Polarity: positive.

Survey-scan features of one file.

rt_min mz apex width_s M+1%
15.03 110.971 1.0e1 4 -
15.04 574.532 5.5e1 7 -
15.04 594.601 5.3e1 4 -
15.04 506.475 5.3e1 10 -
15.04 618.593 4.8e1 8 -
15.04 554.560 4.1e1 10 -
15.04 484.484 3.6e1 10 -
15.04 553.550 2.9e1 5 -
15.04 623.634 2.9e1 6 -
15.04 140.958 2.2e1 5 -
15.04 597.615 1.9e1 11 -
15.04 541.555 1.9e1 3 -
15.04 625.642 1.8e1 5 -
15.04 570.482 1.4e1 5 -
15.04 167.988 1.4e1 4 -
15.05 572.523 3.3e1 5 -
15.05 468.456 3.2e1 6 -
15.05 603.409 2.3e1 4 -
15.05 663.653 1.9e1 3 -
15.05 101.967 1.7e1 2 -
15.05 185.990 1.3e1 9 -
15.05 657.611 1.2e1 5 -
15.05 109.516 1.0e1 14 -
15.06 534.501 6.3e1 4 -
15.06 538.534 6.0e1 15 -
15.06 532.485 4.5e1 8 -
15.06 539.199 4.4e1 10 -
15.06 608.619 4.3e1 3 -
15.06 604.587 4.2e1 8 -
15.06 690.692 2.2e1 3 -
15.06 578.192 2.1e1 4 -
15.07 622.619 5.2e1 5 -
15.07 518.468 4.0e1 19 -
15.07 284.910 3.5e1 5 -
15.07 245.881 3.1e1 7 -
15.07 649.637 2.7e1 5 -
15.07 561.521 2.6e1 10 -
15.07 674.648 2.6e1 12 -
15.07 676.659 2.3e1 5 -
15.07 100.956 2.2e1 5 -
15.07 111.280 1.3e1 7 -
15.07 671.622 1.3e1 8 -
15.07 274.903 1.2e1 6 -
15.08 618.601 3.9e1 3 -
15.08 656.610 2.6e1 5 -
15.08 647.645 2.3e1 4 -
15.08 457.344 1.9e1 7 -
15.09 634.627 4.8e1 7 -
15.09 544.487 3.0e1 8 -
15.09 658.630 2.7e1 4 -
15.09 448.256 2.2e1 3 -
15.09 500.521 1.8e1 4 -
15.09 481.458 1.5e1 6 -
15.10 564.544 5.6e1 5 -
15.10 638.668 3.4e1 5 -
15.10 567.570 3.3e1 9 -
15.10 470.467 2.5e1 5 -
15.10 313.905 2.3e1 4 -
15.10 686.652 2.3e1 6 -
15.10 311.257 2.2e1 5 -
15.10 178.994 2.1e1 6 -
15.11 482.467 4.5e1 5 -
15.11 504.465 3.2e1 7 -
15.11 686.494 1.0e1 3 -
15.12 602.563 4.0e1 3 62
15.12 579.572 3.2e1 7 -
15.12 676.671 3.0e1 9 -
15.12 674.652 2.8e1 4 -
15.12 530.479 2.4e1 9 -
15.12 619.597 2.4e1 10 -
15.12 103.957 2.1e1 7 -
15.12 454.437 1.9e1 9 -
15.12 440.427 1.4e1 6 -
15.12 102.088 1.3e1 5 -
15.13 138.978 4.2e1 14 -
15.13 551.542 3.6e1 7 -
15.13 659.620 1.4e1 3 -
15.14 101.509 4.8e1 15 -
15.14 650.651 4.2e1 6 -
15.14 137.964 3.0e1 10 -
15.14 559.378 2.3e1 4 -
15.14 167.992 1.9e1 4 -
15.14 457.353 1.6e1 3 -
15.14 224.990 1.7e1 5 -
15.15 534.501 6.6e1 9 57
15.15 618.589 5.1e1 7 -
15.15 582.594 4.6e1 4 -
15.15 563.535 3.6e1 7 -
15.15 338.342 1.5e1 9 -
15.15 124.969 1.4e1 6 -
15.15 458.464 1.4e1 7 -
15.16 100.012 6.8e1 44 -
15.16 608.606 5.3e1 7 -
15.16 646.623 4.2e1 11 50
15.16 113.967 3.4e1 14 -
15.16 537.522 3.4e1 11 -
15.16 183.965 2.5e1 8 -
15.16 690.684 2.4e1 5 -
15.16 642.596 2.4e1 8 -
15.16 633.631 2.3e1 6 -
15.16 645.615 2.2e1 3 -
15.16 499.523 2.1e1 3 -
15.16 270.094 2.0e1 5 -
15.17 568.573 5.9e1 15 -
15.17 110.018 4.6e1 45 -
15.17 648.645 4.5e1 5 -
15.17 114.016 3.5e1 24 -
15.17 478.442 2.5e1 8 -
15.18 145.956 6.1e1 23 -
15.18 506.470 5.4e1 4 -
15.18 636.637 5.2e1 4 -
15.18 142.990 4.9e1 30 -
15.18 504.460 3.4e1 10 -
15.18 664.681 2.4e1 6 -
15.18 700.678 1.3e1 2 -
15.19 101.508 5.1e1 23 -
15.19 484.493 4.2e1 3 -
15.19 662.663 4.2e1 14 -
15.19 111.279 1.2e1 6 -
15.19 163.990 1.2e1 4 -
15.20 576.548 6.8e1 16 55
15.20 520.486 6.1e1 17 -
15.20 546.500 4.8e1 14 -
15.20 515.355 4.1e1 8 -
15.20 630.597 3.4e1 10 -
15.20 541.194 3.0e1 5 -
15.20 519.464 1.9e1 11 -
15.20 112.966 1.4e1 9 -
15.20 101.010 4.9e1 29 -
15.20 586.525 3.4e1 10 -
15.20 656.613 3.1e1 5 -
15.20 661.643 2.3e1 6 -
15.21 546.505 6.2e1 9 -
15.21 602.560 5.2e1 8 -
15.21 512.524 4.8e1 3 -
15.21 532.486 4.7e1 9 -
15.21 142.993 4.5e1 5 -
15.21 567.560 2.9e1 7 -
15.21 545.486 2.0e1 11 -
15.21 673.641 1.8e1 6 -
15.21 573.509 1.7e1 5 -
15.21 685.637 1.3e1 9 -
15.22 590.565 5.6e1 9 58
15.22 506.258 4.9e1 13 -
15.22 468.462 3.0e1 8 -
15.22 245.879 3.0e1 5 -
15.22 521.492 2.9e1 9 -
15.22 623.618 2.7e1 7 -
15.22 509.502 2.7e1 6 -
15.22 311.260 2.3e1 3 -
15.22 495.475 1.8e1 3 -
15.22 354.928 1.6e1 6 -
15.23 588.554 5.4e1 3 -
15.23 567.568 4.3e1 8 -
15.23 492.457 3.9e1 8 -
15.23 113.964 2.8e1 13 -
15.23 570.504 2.7e1 5 -
15.23 471.473 1.8e1 4 -
15.23 124.965 1.8e1 4 -
15.23 188.977 1.3e1 10 -
15.24 498.506 5.4e1 5 -
15.24 644.615 4.2e1 12 -
15.24 581.574 3.9e1 8 -
15.24 497.483 3.5e1 7 -
15.24 579.555 3.2e1 4 -
15.24 470.471 2.9e1 11 -
15.24 530.463 2.8e1 6 -
15.24 508.267 2.7e1 8 -
15.24 556.475 1.6e1 7 -
15.24 469.452 1.3e1 3 -
15.25 115.966 6.5e1 38 -
15.25 596.616 5.2e1 8 -
15.25 165.991 4.4e1 14 -
15.25 284.914 3.2e1 9 -
15.25 591.578 3.0e1 8 -
15.25 633.613 2.8e1 5 -
15.25 589.539 2.8e1 7 -
15.25 185.987 2.1e1 4 -
15.25 559.497 2.0e1 7 -
15.25 302.898 1.5e1 6 -
15.25 559.395 1.3e1 3 -
15.25 594.591 5.9e1 13 55
15.25 146.980 4.1e1 6 -
15.25 647.620 2.4e1 4 -
15.25 156.991 1.9e1 5 -
15.25 103.956 1.6e1 4 -
15.25 258.913 1.5e1 3 -
15.25 627.177 1.2e1 5 -
15.26 620.616 6.7e1 7 -
15.26 527.237 4.3e1 16 -
15.26 583.602 3.1e1 7 -
15.27 532.490 5.1e1 15 -
15.27 427.297 4.9e1 6 -
15.27 482.471 4.9e1 6 -
15.27 313.271 4.5e1 5 -
15.27 664.679 3.6e1 3 -
15.27 453.793 3.0e1 3 -
15.27 100.960 2.8e1 15 -
15.27 497.494 2.7e1 7 -
15.27 617.578 2.6e1 5 -
